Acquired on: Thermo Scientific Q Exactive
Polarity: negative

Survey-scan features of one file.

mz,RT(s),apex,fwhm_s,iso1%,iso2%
232.975,326,5.0e4,42,-,-
143.991,326,2.7e5,42,-,-
141.071,326,1.4e5,14,-,-
172.098,326,4.1e4,45,-,-
86.025,326,4.1e4,35,-,-
127.001,327,1.1e5,49,-,-
225.994,327,4.9e4,19,-,-
248.973,327,8.3e4,32,-,-
153.067,328,4.6e4,6,-,-
195.077,329,1.5e5,5,-,-
105.019,329,1.2e5,22,-,-
261.047,329,6.7e4,5,-,-
242.176,330,3.3e5,8,-,-
84.009,330,2.6e5,169,-,-
375.141,330,4.3e4,5,-,-
135.045,331,1.0e5,8,-,-
138.860,331,4.5e4,29,-,-
107.994,332,1.1e5,47,-,-
96.962,332,4.4e4,9,-,-
218.006,333,1.2e5,45,-,-
360.071,333,9.1e4,11,-,-
263.038,333,5.4e4,25,-,-
89.051,333,4.9e4,29,-,-
395.096,333,4.2e4,25,-,-
85.974,333,4.3e4,11,-,-
242.176,334,3.3e5,2,-,-
105.019,334,2.1e5,4,-,-
321.068,334,9.0e4,25,-,-
146.046,334,8.9e4,22,-,-
245.027,334,5.7e4,27,-,-
261.059,334,2.0e5,25,-,-
218.033,334,1.2e5,22,-,-
110.025,334,5.4e4,86,-,-
102.028,335,8.3e4,24,-,-
88.998,335,4.2e4,8,-,-
201.038,336,1.7e5,26,-,-
162.049,336,1.1e5,19,-,-
125.024,336,1.0e5,22,-,-
403.083,336,8.1e4,26,-,-
199.038,336,7.6e4,8,-,-
235.974,336,5.7e4,45,-,-
223.020,336,2.2e5,43,-,-
314.946,336,2.2e5,45,-,-
158.939,336,1.7e5,27,-,-
283.029,336,8.9e4,27,-,-
343.062,336,4.7e4,27,-,-
178.978,337,1.2e5,17,-,-
321.080,337,3.7e5,23,13,-
153.017,337,1.3e5,27,-,-
179.132,337,1.3e5,15,-,-
441.122,337,7.6e4,22,-,-
419.141,337,6.0e4,17,-,-
369.109,337,4.7e4,20,-,-
381.009,337,4.3e4,20,-,-
186.113,337,4.3e4,50,-,-
246.981,337,4.1e4,36,-,-
96.962,337,4.1e4,4,-,-
277.033,338,1.0e5,25,-,-
547.168,338,2.1e5,19,26,-
95.014,338,1.3e5,20,-,-
299.006,338,1.1e5,26,-,-
225.062,338,7.8e4,21,-,-
517.107,338,6.4e4,11,-,-
133.014,338,4.4e4,23,-,-
105.019,339,3.0e5,8,-,-
360.123,339,2.7e5,20,20,-
381.101,339,1.9e5,24,-,-
243.049,339,1.0e5,26,-,-
122.025,339,9.5e4,12,-,-
264.072,339,8.9e4,15,-,-
148.952,339,7.4e4,36,-,-
463.093,339,7.3e4,16,-,-
305.023,339,5.5e4,22,-,-
187.072,340,2.2e5,11,-,-
205.052,340,8.5e4,18,-,-
96.962,340,4.4e4,4,-,-
213.015,340,4.1e4,20,-,-
149.045,340,3.4e5,20,-,-
217.037,340,8.2e4,22,-,-
281.108,341,2.8e5,8,-,-
85.029,341,2.7e5,23,-,-
118.994,341,2.6e5,6,-,-
90.028,341,1.7e5,29,-,-
241.931,341,1.5e5,6,-,-
178.979,341,1.3e5,9,-,-
140.964,341,1.1e5,15,-,-
105.955,341,9.8e4,11,-,-
223.046,341,7.9e4,20,-,-
546.172,341,5.4e4,19,-,-
263.097,341,2.7e5,8,15,-
191.020,341,1.1e5,27,-,-
238.959,341,7.3e4,11,-,-
97.029,341,7.3e4,25,-,-
83.014,341,5.6e4,13,-,-
88.997,341,5.2e4,26,-,-
72.993,342,2.7e5,32,-,-
92.025,343,4.2e4,103,-,-
228.081,343,1.7e5,13,-,-
114.056,343,1.3e5,18,-,-
403.071,343,4.2e4,22,-,-
129.019,344,2.6e5,22,8,-
98.007,344,1.3e5,13,-,-
96.962,344,4.9e4,5,-,-
89.052,344,4.6e4,13,-,-
127.015,344,4.1e4,5,-,-
242.176,344,3.7e5,12,-,-
221.067,345,7.9e4,28,-,-
240.036,345,6.6e4,18,-,-
76.012,345,5.9e4,45,-,-
118.993,346,2.6e5,7,-,-
241.930,346,1.4e5,17,-,-
181.014,346,4.1e4,19,-,-
125.018,347,3.6e5,13,6,-
202.026,347,1.4e5,45,-,-
255.047,347,1.2e5,18,-,-
106.025,347,1.1e5,7,-,-
408.145,347,7.4e4,13,-,-
264.033,347,4.6e4,26,-,-
114.020,348,1.1e5,180,-,-
166.984,348,5.0e4,65,-,-
102.056,349,2.6e5,19,-,-
216.099,349,6.6e4,12,-,-
79.957,350,1.3e5,14,-,-
111.947,350,1.2e5,15,-,-
219.977,350,5.9e4,30,-,-
119.018,350,4.0e5,4,-,-
94.972,350,2.3e5,68,-,-
114.936,351,1.4e5,11,-,-
140.964,351,1.0e5,6,-,-
105.955,351,8.9e4,4,-,-
134.895,351,5.2e4,8,-,-
397.075,351,8.1e4,3,-,-
419.057,351,5.1e4,2,-,-
119.076,352,2.3e5,13,-,-
162.940,352,1.9e5,4,-,-
105.019,352,1.8e5,3,-,-
141.070,352,1.2e5,8,-,-
157.054,353,3.2e5,2,-,-
134.866,353,1.3e5,5,-,-
135.030,353,1.3e5,19,-,-
133.051,353,8.7e4,39,-,-
132.868,353,4.2e5,4,-,-
136.863,353,1.1e5,4,-,-
165.040,353,8.5e4,32,-,-
264.072,353,6.9e4,2,-,-
281.107,354,3.0e5,2,-,-
100.004,354,1.5e5,127,-,-
118.041,354,9.5e4,175,-,-
190.035,354,8.1e4,3,-,-
115.015,354,5.9e4,27,-,-
225.015,354,5.2e4,2,-,-
194.082,354,4.4e4,3,-,-
147.946,354,4.1e5,4,-,-
233.086,354,3.2e5,2,-,-
177.040,354,3.1e5,3,-,-
237.061,354,2.5e5,2,-,-
149.945,354,1.6e5,5,-,-
207.051,354,1.6e5,3,-,-
157.019,354,1.5e5,3,-,-
135.045,354,1.4e5,16,-,-
103.957,354,1.3e5,4,-,-
235.181,354,1.1e5,3,-,-
322.124,354,1.1e5,3,-,-
97.977,354,1.0e5,2,-,-
197.049,354,8.9e4,3,-,-
147.030,354,7.4e4,19,-,-
346.260,354,6.4e4,2,-,-
238.093,354,5.5e4,5,-,-
180.037,354,5.0e4,2,-,-
125.036,354,4.7e4,9,-,-
191.108,354,4.6e4,13,-,-
222.098,354,4.5e4,48,-,-
150.056,355,5.2e4,3,-,-
353.210,355,4.6e4,3,-,-
151.051,355,4.2e4,9,-,-
435.031,355,1.6e5,7,-,-
143.978,355,6.6e4,3,-,-
510.933,355,6.4e4,3,-,-
604.865,355,4.8e4,8,-,-
255.099,356,2.0e5,5,-,-
299.002,356,1.9e5,14,-,-
490.857,356,1.3e5,15,-,-
532.924,356,9.2e4,8,-,-
508.886,356,8.0e4,7,-,-
533.007,356,7.2e4,3,-,-
116.044,356,6.7e4,84,-,-
332.953,356,5.9e4,5,-,-
219.006,356,5.2e4,5,-,-
97.977,357,2.4e5,3,-,-
314.980,357,1.7e5,14,-,-
114.980,357,1.5e5,5,-,-
882.763,357,8.0e4,5,-,-
746.832,357,7.3e4,4,-,-
330.898,357,5.3e4,5,-,-
434.948,357,2.7e5,8,-,-
744.852,357,2.7e5,6,13,47
648.873,357,2.6e5,6,-,-
506.888,357,2.4e5,7,-,-
686.811,357,2.0e5,7,-,-
454.918,357,1.9e5,6,-,-
